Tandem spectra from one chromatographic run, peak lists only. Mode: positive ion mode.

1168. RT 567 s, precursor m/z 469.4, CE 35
• 136.1|10
• 235.2|100
• 297.1|16
• 364.0|9
• 365.1|32
• 366.1|10
• 379.0|11
• 382.7|6
• 394.2|9
• 397.4|7
• 412.9|7
• 418.1|10
• 422.2|8
• 423.1|22
• 424.0|12
• 425.0|11
• 426.6|8
• 427.7|18
• 428.4|8
• 429.1|19
• 431.9|23
• 433.2|6
• 434.1|22
• 449.0|6
• 450.0|15
• 451.1|23
• 452.2|14
• 453.0|8

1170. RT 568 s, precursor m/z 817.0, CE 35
• 242.1|7
• 244.1|4
• 343.9|13
• 346.0|17
• 348.2|6
• 437.9|43
• 439.0|7
• 440.0|100
• 441.1|16
• 442.0|36
• 443.0|4
• 444.1|3
• 455.6|7
• 457.5|8
• 532.1|7
• 533.9|17
• 535.0|4
• 535.9|6
• 617.1|4
• 619.2|6
• 786.5|4

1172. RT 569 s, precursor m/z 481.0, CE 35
• 438.0|28
• 439.2|17
• 440.0|100
• 441.1|17
• 455.6|4
• 456.7|5
• 457.6|14

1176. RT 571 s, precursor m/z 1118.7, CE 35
• 591.9|4
• 967.5|3
• 1018.9|3
• 1020.1|6
• 1038.8|4
• 1098.9|5
• 1101.5|100

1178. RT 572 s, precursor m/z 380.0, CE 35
• 219.0|14
• 310.0|16
• 311.0|47
• 312.0|100
• 313.0|15

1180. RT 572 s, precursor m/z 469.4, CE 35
• 235.2|100
• 237.1|5
• 297.1|5
• 311.2|10
• 335.0|4
• 365.1|9
• 366.1|7
• 378.0|4
• 381.9|4
• 393.7|8
• 401.9|5
• 413.2|6
• 422.0|16
• 423.0|8
• 423.9|19
• 424.8|13
• 426.7|8
• 427.6|10
• 428.9|10
• 430.1|4
• 431.9|24
• 433.0|5
• 434.0|23
• 449.3|9
• 450.1|15
• 451.1|13
• 452.2|11
• 458.6|6

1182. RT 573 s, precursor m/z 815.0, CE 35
• 242.1|9
• 244.2|4
• 342.1|3
• 343.2|3
• 344.1|15
• 345.2|3
• 346.1|15
• 348.0|3
• 438.0|83
• 439.3|20
• 440.0|100
• 441.0|11
• 442.0|27
• 455.6|7
• 457.7|5
• 532.0|11
• 534.0|13
• 617.1|4
• 619.1|4
• 737.8|4
• 804.3|9

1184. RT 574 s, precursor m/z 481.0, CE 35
• 437.9|23
• 439.2|21
• 440.0|100
• 441.0|19
• 455.5|4
• 456.9|8
• 457.6|13

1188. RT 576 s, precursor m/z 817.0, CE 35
• 242.0|8
• 244.2|3
• 344.0|9
• 345.9|15
• 347.1|4
• 348.0|6
• 438.0|52
• 439.0|12
• 440.0|100
• 441.0|16
• 441.9|39
• 443.0|5
• 444.1|5
• 455.5|6
• 457.0|3
• 457.6|11
• 458.7|3
• 459.5|4
• 532.0|9
• 534.0|13
• 536.1|5
• 619.0|4
• 722.9|3

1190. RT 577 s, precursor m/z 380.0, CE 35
• 219.1|14
• 310.0|16
• 311.0|40
• 312.0|100
• 313.0|12

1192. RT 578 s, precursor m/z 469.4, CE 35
• 233.2|7
• 235.3|100
• 237.1|7
• 251.2|8
• 277.2|8
• 297.2|14
• 336.5|8
• 370.0|14
• 371.2|7
• 382.8|12
• 393.2|9
• 413.2|8
• 418.9|10
• 419.8|7
• 422.2|8
• 423.0|8
• 424.2|11
• 425.1|16
• 426.9|27
• 427.9|10
• 428.8|26
• 431.9|30
• 432.9|15
• 433.9|35
• 449.7|16
• 451.0|34
• 452.0|13
• 453.1|13

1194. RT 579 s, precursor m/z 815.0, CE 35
• 242.1|10
• 244.2|4
• 342.0|4
• 344.0|18
• 345.9|17
• 438.0|100
• 439.1|15
• 440.0|96
• 441.0|10
• 442.0|19
• 455.4|14
• 457.1|5
• 457.7|8
• 459.1|3
• 531.8|14
• 533.0|3
• 534.0|14
• 617.0|7
• 619.1|6
• 737.7|5
• 738.6|6
• 804.3|6

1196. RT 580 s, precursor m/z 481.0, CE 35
• 438.0|20
• 439.1|13
• 440.0|100
• 441.0|17
• 455.4|3
• 456.7|4
• 457.5|14

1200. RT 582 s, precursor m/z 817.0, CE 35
• 242.0|9
• 244.0|5
• 344.0|9
• 346.0|13
• 348.1|6
• 438.0|40
• 439.0|9
• 440.0|100
• 441.0|15
• 442.0|38
• 443.0|3
• 455.6|5
• 457.6|8
• 532.0|7
• 533.8|15
• 535.9|4
• 619.1|6

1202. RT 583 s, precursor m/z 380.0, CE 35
• 219.1|13
• 309.9|17
• 310.9|43
• 311.9|100
• 313.0|13

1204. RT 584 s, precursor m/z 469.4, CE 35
• 233.4|10
• 235.2|100
• 237.2|7
• 297.1|20
• 352.2|4
• 369.0|4
• 370.0|4
• 372.0|5
• 373.0|5
• 377.8|4
• 419.8|4
• 422.0|14
• 423.0|11
• 424.0|13
• 425.1|16
• 426.8|15
• 427.6|6
• 428.4|9
• 429.1|5
• 432.1|8
• 433.2|7
• 434.1|18
• 440.9|5
• 445.4|6
• 448.0|4
• 450.0|9
• 450.8|14
• 452.2|12

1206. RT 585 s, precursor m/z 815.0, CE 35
• 242.2|15
• 244.2|3
• 343.9|19
• 345.4|4
• 346.1|14
• 347.9|3
• 438.0|88
• 439.0|13
• 440.0|100
• 441.0|6
• 441.9|22
• 455.1|7
• 455.8|3
• 457.3|8
• 531.9|12
• 533.0|4
• 534.0|14
• 617.1|6
• 618.2|4
• 619.2|7
• 621.2|4
• 737.5|4
• 739.1|4
• 804.3|6

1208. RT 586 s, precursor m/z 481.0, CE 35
• 437.9|14
• 439.0|13
• 439.9|100
• 440.9|17
• 456.8|5
• 457.6|13

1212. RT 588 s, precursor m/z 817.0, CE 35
• 242.0|6
• 244.3|5
• 344.0|9
• 346.0|18
• 347.9|6
• 438.0|41
• 439.0|12
• 440.0|100
• 441.0|17
• 442.0|36
• 443.1|3
• 455.6|4
• 457.5|9
• 459.5|4
• 531.9|8
• 534.0|19
• 535.1|4
• 536.0|6
• 617.2|4
• 619.1|9
• 621.1|3

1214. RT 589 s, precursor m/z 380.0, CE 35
• 219.1|8
• 310.0|16
• 311.0|39
• 312.0|100
• 313.0|13

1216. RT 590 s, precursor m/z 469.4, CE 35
• 219.1|6
• 235.3|100
• 237.2|21
• 297.0|44
• 339.4|7
• 355.3|6
• 378.1|10
• 381.0|8
• 381.9|5
• 382.9|7
• 393.9|17
• 411.8|12
• 421.2|7
• 422.3|11
• 423.1|19
• 424.0|8
• 425.0|17
• 426.4|9
• 427.1|7
• 427.9|17
• 428.7|15
• 432.0|17
• 434.0|26
• 450.3|24
• 451.2|20
• 452.1|15
• 452.9|10
• 463.9|9

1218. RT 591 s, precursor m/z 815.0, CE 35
• 242.1|7
• 244.1|4
• 343.9|17
• 346.0|18
• 348.0|3
• 438.0|95
• 439.0|19
• 440.0|100
• 441.1|13
• 442.1|14
• 455.4|8
• 457.6|10
• 532.0|14
• 533.3|5
• 534.1|11
• 616.9|7
• 619.2|9
• 737.6|5
• 804.3|6

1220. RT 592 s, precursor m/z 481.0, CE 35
• 438.0|22
• 439.0|14
• 440.0|100
• 441.0|18
• 455.6|5
• 456.8|5
• 457.6|13

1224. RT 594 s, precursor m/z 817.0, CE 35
• 242.1|7
• 244.2|5
• 343.9|8
• 345.9|21
• 347.9|8
• 438.0|41
• 439.3|14
• 440.0|100
• 441.0|17
• 442.0|42
• 443.0|6
• 443.9|3
• 455.6|4
• 457.5|9
• 458.9|3
• 531.9|5
• 533.9|17
• 535.0|3
• 536.1|7
• 617.1|4
• 619.0|9

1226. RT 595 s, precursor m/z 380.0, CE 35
• 219.1|7
• 310.0|20
• 311.0|40
• 311.9|100
• 312.9|12

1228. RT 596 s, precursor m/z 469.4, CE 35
• 219.1|4
• 233.1|4
• 235.3|100
• 237.1|16
• 297.2|33
• 329.2|5
• 365.1|4
• 371.2|8
• 372.2|5
• 378.9|7
• 379.9|9
• 416.6|4
• 422.9|10
• 423.9|17
• 424.6|5
• 425.3|11
• 427.1|14
• 427.9|9
• 428.8|21
• 432.0|20
• 432.9|6
• 434.3|10
• 445.5|10
• 446.8|10
• 450.0|15
• 451.0|14
• 451.9|28
• 458.6|6

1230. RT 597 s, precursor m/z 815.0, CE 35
• 242.1|7
• 244.1|3
• 342.1|4
• 344.1|16
• 346.0|15
• 437.9|100
• 439.2|20
• 440.0|92
• 441.1|9
• 442.0|14
• 455.5|10
• 456.9|5
• 457.5|11
• 532.0|8
• 533.2|5
• 534.0|10
• 617.0|9
• 619.1|4
• 737.7|7
• 738.8|4
• 790.5|3
• 804.4|7

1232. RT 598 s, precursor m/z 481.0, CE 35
• 438.0|13
• 439.0|11
• 440.0|100
• 441.1|19
• 456.9|6
• 457.6|12

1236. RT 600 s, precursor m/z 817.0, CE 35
• 242.1|6
• 244.2|5
• 344.0|11
• 346.0|23
• 348.1|4
• 438.0|43
• 439.2|16
• 440.0|100
• 441.0|18
• 442.0|47
• 443.1|3
• 444.0|3
• 457.7|10
• 458.8|4
• 459.7|3
• 531.9|7
• 534.0|17
• 535.1|4
• 536.1|5
• 617.2|4
• 619.0|7

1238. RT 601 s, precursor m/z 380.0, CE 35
• 219.1|6
• 309.9|22
• 310.9|41
• 311.9|100
• 312.9|12

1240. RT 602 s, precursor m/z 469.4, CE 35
• 233.0|8
• 235.2|100
• 237.0|13
• 297.0|16
• 311.4|3
• 339.2|5
• 349.4|5
• 362.2|5
• 366.2|4
• 394.0|6
• 397.3|4
• 408.9|4
• 413.2|7
• 421.9|4
• 423.1|8
• 424.2|15
• 425.0|8
• 426.5|9
• 427.6|12
• 428.7|10
• 432.1|6
• 434.0|14
• 449.4|6
• 450.5|8
• 451.1|11
• 452.1|12
• 453.0|5

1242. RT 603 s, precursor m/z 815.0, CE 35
• 242.1|9
• 342.0|4
• 343.9|19
• 346.0|16
• 348.0|5
• 437.9|100
• 439.2|20
• 440.0|83
• 441.0|10
• 441.9|16
• 455.6|10
• 456.7|3
• 457.6|10
• 531.9|11
• 533.9|14
• 617.1|5
• 619.0|6
• 804.4|4

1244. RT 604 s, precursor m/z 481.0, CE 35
• 438.0|29
• 439.0|13
• 440.0|100
• 441.0|17
• 455.5|5
• 456.7|4
• 457.6|12

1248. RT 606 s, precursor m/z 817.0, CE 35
• 242.1|7
• 244.2|4
• 344.0|12
• 345.1|4
• 345.9|20
• 348.0|5
• 438.0|49
• 439.0|9
• 440.0|100
• 441.1|18
• 442.0|39
• 442.9|4
• 455.5|4
• 457.5|7
• 531.9|4
• 534.0|14
• 535.0|3
• 536.1|6
• 619.0|7

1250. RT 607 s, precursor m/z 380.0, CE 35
• 219.2|6
• 310.0|15
• 311.0|46
• 312.0|100
• 313.0|10

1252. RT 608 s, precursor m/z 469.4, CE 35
• 235.3|75
• 250.6|22
• 338.0|19
• 371.1|18
• 375.1|23
• 378.0|21
• 387.1|23
• 388.1|22
• 389.8|27
• 394.9|28
• 408.6|21
• 409.4|25
• 421.7|53
• 422.9|57
• 423.9|59
• 425.0|32
• 427.0|32
• 427.9|32
• 429.0|21
• 432.0|26
• 433.1|20
• 434.0|27
• 439.9|21
• 449.0|19
• 450.1|91
• 451.1|74
• 452.2|100
• 453.1|30

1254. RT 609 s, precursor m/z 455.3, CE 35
• 169.1|5
• 228.1|100

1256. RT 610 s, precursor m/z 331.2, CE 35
• 104.1|3
• 128.1|10
• 129.1|28
• 154.1|5
• 168.0|3
• 170.1|3
• 185.1|100
• 186.2|10
• 198.0|25
• 203.1|47
• 211.2|8
• 215.9|3
• 256.1|21
• 270.2|17
• 271.2|4
• 288.2|10
• 289.2|4
• 290.0|4
• 295.0|4
• 300.2|4
• 312.5|10
• 313.2|8
• 314.1|8

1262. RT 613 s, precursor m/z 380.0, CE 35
• 219.1|10
• 310.0|22
• 311.0|41
• 312.0|100
• 313.0|14

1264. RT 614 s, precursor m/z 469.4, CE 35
• 219.1|4
• 235.3|53
• 317.1|8
• 318.2|5
• 365.0|5
• 372.0|5
• 375.1|4
• 378.1|4
• 409.9|5
• 413.2|4
• 422.0|10
• 423.0|10
• 423.9|8
• 424.9|6
• 426.9|100
• 428.0|21
• 428.9|100
• 430.1|7
• 432.0|19
• 433.4|4
• 434.1|15
• 445.8|5
• 447.2|4
• 448.9|4
• 450.0|17
• 451.1|9
• 452.0|14
• 453.0|5

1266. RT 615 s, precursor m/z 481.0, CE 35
• 438.0|26
• 439.0|13
• 440.0|100
• 441.0|16
• 455.5|4
• 457.3|19

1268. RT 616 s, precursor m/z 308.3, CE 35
• 144.1|3
• 162.0|26
• 175.1|6
• 179.1|100
• 180.1|9
• 202.0|11
• 204.0|3
• 208.1|4
• 209.1|3
• 233.1|15
• 235.2|8
• 244.1|27
• 245.1|10
• 246.0|15
• 247.0|3
• 261.1|14
• 262.3|5
• 265.9|12
• 267.0|5
• 268.0|8
• 280.0|17
• 282.1|20
• 289.2|6
• 290.0|20
• 291.1|16

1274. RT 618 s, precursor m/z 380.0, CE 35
• 219.0|10
• 310.0|40
• 311.0|46
• 312.0|100
• 313.0|12

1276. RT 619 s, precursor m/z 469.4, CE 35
• 219.2|8
• 233.2|5
• 235.2|74
• 237.2|5
• 365.5|8
• 369.7|5
• 370.8|5
• 371.7|9
• 379.8|5
• 393.4|10
• 421.9|11
• 423.0|21
• 424.0|16
• 424.8|8
• 426.9|25
• 427.8|16
• 429.1|30
• 432.0|100
• 433.0|8
• 434.0|98
• 442.0|4
• 446.5|5
• 449.2|4
• 450.1|9
• 451.1|22
• 452.0|10
• 452.8|5
• 458.7|5

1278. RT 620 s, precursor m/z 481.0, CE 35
• 437.9|14
• 439.0|14
• 439.9|100
• 441.0|17
• 457.5|18

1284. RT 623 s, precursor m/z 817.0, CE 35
• 242.1|8
• 244.1|4
• 342.0|3
• 343.9|10
• 345.3|3
• 346.0|9
• 348.1|10
• 438.0|48
• 439.0|5
• 439.9|100
• 441.0|17
• 442.0|43
• 457.6|7
• 532.0|4
• 533.9|15
• 535.0|4
• 536.1|5
• 619.0|6

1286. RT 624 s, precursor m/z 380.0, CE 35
• 219.1|14
• 310.0|24
• 311.0|41
• 312.0|100
• 313.1|11

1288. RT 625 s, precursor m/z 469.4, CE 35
• 235.2|100
• 237.3|10
• 277.2|7
• 297.1|18
• 317.0|4
• 335.0|5
• 364.8|6
• 369.5|5
• 371.2|6
• 371.9|7
• 378.1|5
• 393.9|7
• 413.2|5
• 415.7|7
• 421.9|17
• 423.9|16
• 425.0|5
• 426.9|17
• 428.0|10
• 428.9|10
• 432.0|80
• 433.1|18
• 434.0|81
• 439.9|7
• 450.2|15
• 451.1|39
• 452.0|26
• 453.1|5

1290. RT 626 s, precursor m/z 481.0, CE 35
• 438.0|15
• 439.2|21
• 440.0|100
• 441.0|18
• 456.9|7
• 457.6|12

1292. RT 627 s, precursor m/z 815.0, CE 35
• 242.1|8
• 341.9|3
• 344.0|18
• 346.0|13
• 437.9|100
• 439.2|21
• 440.0|85
• 441.0|11
• 442.1|16
• 455.3|7
• 456.0|4
• 457.2|9
• 457.8|5
• 532.0|13
• 534.0|12
• 617.2|4
• 619.0|4
• 804.5|4

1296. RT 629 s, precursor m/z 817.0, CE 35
• 242.1|5
• 244.2|4
• 342.0|3
• 344.1|12
• 346.0|14
• 348.1|7
• 437.9|49
• 439.1|14
• 439.9|100
• 440.9|16
• 442.0|41
• 443.1|7
• 444.0|4
• 455.6|6
• 456.7|5
• 457.5|8
• 458.6|3
• 459.6|5
• 531.9|8
• 534.0|13
• 534.8|3
• 535.9|7
• 619.1|7
• 621.2|3

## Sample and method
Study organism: Lotus japonicus
Mass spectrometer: LTQ-FT (Thermo Fisher Scientific)
Run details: tissue: stem; organism: Lotus japonicus; ecotype: B-129
Dataset: Metabolic profiling of flavonoids in Lotus japonicus
